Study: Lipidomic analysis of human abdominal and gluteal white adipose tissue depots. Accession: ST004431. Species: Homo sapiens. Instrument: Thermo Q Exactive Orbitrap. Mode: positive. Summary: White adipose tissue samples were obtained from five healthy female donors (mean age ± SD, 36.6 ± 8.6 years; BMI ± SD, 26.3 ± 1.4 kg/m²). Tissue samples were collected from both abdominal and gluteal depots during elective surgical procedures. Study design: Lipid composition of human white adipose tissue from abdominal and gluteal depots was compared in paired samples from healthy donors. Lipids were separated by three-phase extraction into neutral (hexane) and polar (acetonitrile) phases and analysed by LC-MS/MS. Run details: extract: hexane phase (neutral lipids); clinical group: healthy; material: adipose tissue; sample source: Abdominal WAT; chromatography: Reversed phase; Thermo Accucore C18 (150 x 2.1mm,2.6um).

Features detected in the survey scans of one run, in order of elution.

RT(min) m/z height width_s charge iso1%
20.36 854.7662 1.3e6 13 - -
20.36 845.7443 8.3e5 26 - -
20.49 940.8273 8.5e5 29 - -
20.62 875.6249 1.5e6 18 - -
20.71 843.6867 1.4e6 18 - -
20.71 805.7288 1.2e6 16 - -
20.84 848.6396 1.7e6 13 - -
20.84 901.8797 1.6e6 18 - -
20.84 830.7616 1.3e6 34 - -
20.84 547.4731 6.5e5 24 - -
20.84 263.2375 5.2e5 21 - -
20.89 848.9046 1.6e6 13 - -
20.89 804.7467 1.5e6 16 1 67
20.93 896.7176 1.3e6 39 - -
20.97 817.6701 1.1e6 11 - -
20.97 901.7311 1.1e6 11 - -
20.97 870.7045 8.6e5 24 - -
20.97 856.7384 8.1e5 21 - -
20.97 768.7079 8.0e5 29 - -
20.97 495.4418 7.5e5 18 - -
20.97 452.3227 6.9e5 39 - -
20.97 831.7650 6.8e5 18 - -
20.97 818.7247 6.7e5 26 - -
20.97 482.4064 5.2e5 34 - -
20.97 640.4646 5.0e5 21 - -
21.02 378.2494 6.1e5 29 - -
21.06 589.5199 1.7e6 18 1 44
21.06 919.7722 1.5e6 21 - -
21.06 371.3163 4.4e5 18 - -
21.06 251.2009 3.2e5 24 - -
21.11 935.7301 1.7e6 13 1 71
21.11 947.7342 9.7e5 16 - -
21.11 885.8113 8.3e5 16 - -
21.11 870.7911 8.3e5 18 - -
21.11 535.5099 7.9e5 16 - -
21.11 663.4555 7.9e5 29 - -
21.11 552.4119 7.3e5 55 - -
21.15 818.7617 8.7e5 16 - -
21.15 395.3641 8.3e5 45 - -
21.15 281.2482 3.1e5 13 - -
21.15 314.2693 3.0e5 24 - -
21.19 934.8218 1.4e6 11 1 79
21.19 957.7868 1.0e6 24 - -
21.19 279.2324 4.8e5 34 - -
21.19 612.5574 4.8e5 16 - -
21.19 561.5254 4.4e5 18 - -
21.24 888.8743 1.1e6 24 - -
21.24 591.5361 1.0e6 16 - -
21.24 446.2758 9.8e5 39 - -
21.24 844.7766 9.0e5 11 - -
21.28 418.2443 1.3e6 42 - -
21.28 772.7544 1.1e6 11 - -
21.28 394.3537 3.4e5 11 - -
21.41 883.7955 1.2e6 37 - -
21.41 934.7942 1.0e6 18 - -
21.41 508.3860 5.0e5 37 - -
21.41 259.1544 3.7e5 26 - -
21.63 875.9558 1.2e6 16 - -
21.63 877.9710 1.2e6 13 - -
21.63 877.0693 1.0e6 13 - -
21.63 877.0927 8.9e5 21 - -
21.67 892.1135 6.7e5 10 - -
21.76 601.5206 1.6e6 21 1 43
21.76 904.9172 9.3e5 11 - -
21.76 606.5543 5.4e5 11 - -
21.85 821.7438 1.1e6 26 - -
21.89 899.7360 7.3e5 37 - -
21.89 876.5386 5.0e5 21 - -
21.89 281.2482 3.1e5 16 - -
21.94 950.7495 6.9e5 24 - -
21.94 934.7929 6.8e5 24 - -
22.07 845.7011 1.6e6 18 1 82
22.07 825.8803 1.4e6 13 - -
22.07 780.7456 1.3e6 16 1 62
22.07 949.7452 1.0e6 26 - -
22.07 940.8326 8.7e5 55 1 64
22.07 617.5518 5.9e5 21 - -
22.07 817.7666 5.6e5 18 - -
22.07 613.5608 4.2e5 34 - -
22.11 873.7749 9.4e5 52 - -
22.11 959.8048 5.8e5 21 - -
22.11 863.7463 4.5e5 13 - -
22.11 844.7825 3.7e5 21 - -
22.11 314.2697 2.3e5 23 - -
22.15 923.7323 9.0e5 26 - -
22.15 898.8240 6.6e5 29 - -
22.15 589.5206 6.0e5 18 - -
22.15 279.1598 5.3e5 29 - -
22.15 596.4386 5.1e5 60 - -
22.15 684.4909 3.7e5 26 - -
22.15 766.6946 3.4e5 39 - -
22.20 911.7495 1.7e6 16 1 79
22.20 963.7604 1.5e6 16 1 70
22.20 867.7457 1.2e6 24 1 83
22.20 535.5101 1.1e6 26 1 43
22.20 526.4329 5.5e5 636 - -
22.20 474.3073 4.4e5 26 - -
22.20 843.7813 4.0e5 16 - -
22.24 791.7519 1.6e6 13 1 48
22.24 846.7564 1.5e6 44 - -
22.24 796.7411 1.1e6 39 1 46
22.24 933.7892 9.4e5 26 - -
22.24 537.4899 8.8e5 10 - -
22.24 968.8656 6.7e5 34 1 91
22.24 544.4588 5.3e5 29 - -
22.24 794.7621 4.3e5 13 - -
22.24 792.7090 3.4e5 13 - -
22.24 251.2007 2.9e5 10 - -
22.24 408.3693 2.7e5 21 - -
22.28 872.8096 1.1e6 16 1 49
22.28 841.7315 1.1e6 10 1 85
22.28 768.7092 4.8e5 26 - -
22.28 840.7550 4.5e5 21 - -
22.28 313.1441 4.3e5 34 - -
22.28 453.3263 3.0e5 21 - -
22.28 283.1913 2.6e5 26 - -
22.33 361.2228 1.6e6 242 1 23
22.33 937.7439 1.4e6 16 1 55
22.33 563.5048 1.1e6 16 1 46
22.33 874.8239 9.1e5 18 1 51
22.33 438.3801 5.7e5 102 - -
22.33 561.5261 5.4e5 21 - -
22.33 251.0475 4.1e5 21 - -
22.33 556.4428 2.9e5 18 - -
22.33 403.2335 2.5e5 16 - -
22.37 632.5695 1.4e6 26 - -
22.37 820.7774 1.3e6 16 1 77
22.37 970.8833 6.8e5 18 1 95
22.37 488.3961 5.3e5 42 - -
22.37 369.1259 4.1e5 26 - -
22.37 517.4305 3.4e5 24 - -
22.37 423.2003 3.3e5 37 - -
22.37 752.6405 2.8e5 16 - -
22.37 328.2488 2.6e5 34 - -
22.42 537.5253 1.6e6 21 1 57
22.42 339.2901 7.1e5 701 - -
22.42 378.2494 5.0e5 63 - -
22.42 355.2852 4.5e5 42 - -
22.42 502.3752 2.7e5 24 - -
22.42 684.2033 2.6e5 18 - -
22.42 284.2955 2.6e5 18 - -
22.42 420.3337 2.5e5 29 - -
22.46 509.4944 1.1e6 26 - -
22.46 267.1960 4.8e5 37 - -
22.46 371.3167 4.5e5 29 - -
22.46 329.0059 4.0e5 21 - -
22.46 286.2386 3.9e5 45 - -
22.46 327.2534 3.4e5 34 - -
22.46 396.3675 3.1e5 31 - -
22.46 512.4171 2.7e5 29 - -
22.50 464.3595 4.8e5 37 - -
22.50 297.2432 4.4e5 50 - -
22.50 447.2791 3.2e5 26 - -
22.50 610.1860 2.5e5 31 - -
22.55 508.3860 5.4e5 243 - -
22.55 399.2517 2.6e5 34 - -
22.59 977.8967 6.3e5 21 - -
22.63 903.9599 1.1e6 16 - -
22.68 905.9838 1.6e6 16 - -
22.72 976.8879 8.4e5 18 - -
22.85 863.7945 1.1e6 10 - -
22.85 601.5213 2.7e5 63 - -
22.90 835.7573 4.1e5 10 - -
22.90 556.4432 3.5e5 586 - -
22.94 950.8711 4.8e5 26 - -
22.94 341.3058 4.1e5 657 - -
22.99 589.5564 9.6e5 37 - -
22.99 1126.9965 6.1e5 34 1 69
22.99 570.4588 5.0e5 591 - -
23.03 796.7752 7.4e5 11 - -
23.03 978.7766 6.5e5 16 - -
23.03 596.4389 6.0e5 50 - -
23.07 983.8841 1.2e6 37 - -
23.07 845.8010 1.1e6 18 1 68
23.07 971.8864 1.1e6 37 - -
23.07 638.5734 6.9e5 58 - -
23.07 378.2495 6.2e5 90 - -
23.07 684.4911 3.8e5 26 - -
23.07 576.5091 3.0e5 16 - -
23.07 263.2375 2.7e5 42 - -
23.07 350.3273 2.5e5 24 - -
23.12 924.8576 6.9e5 11 - -
23.12 942.7366 4.9e5 16 - -
23.12 826.7785 4.0e5 63 - -
23.12 891.7876 3.3e5 21 - -
23.16 852.9379 1.2e6 11 1 54
23.16 852.6700 7.1e5 13 - -
23.16 795.7285 6.1e5 349 - -
23.16 993.7327 5.9e5 16 - -
23.16 579.4630 5.9e5 16 - -
23.16 915.7171 5.7e5 13 - -
23.16 992.7971 4.0e5 16 - -
23.16 291.2537 2.5e5 16 - -
23.16 852.4978 1.8e5 11 - -
23.20 874.8252 1.5e6 13 1 50
23.20 939.7782 6.0e5 26 - -
23.20 1153.0136 5.6e5 29 1 81
23.20 1061.7229 5.5e5 11 - -
23.20 523.4741 3.4e5 26 - -
23.20 758.2236 2.6e5 570 - -
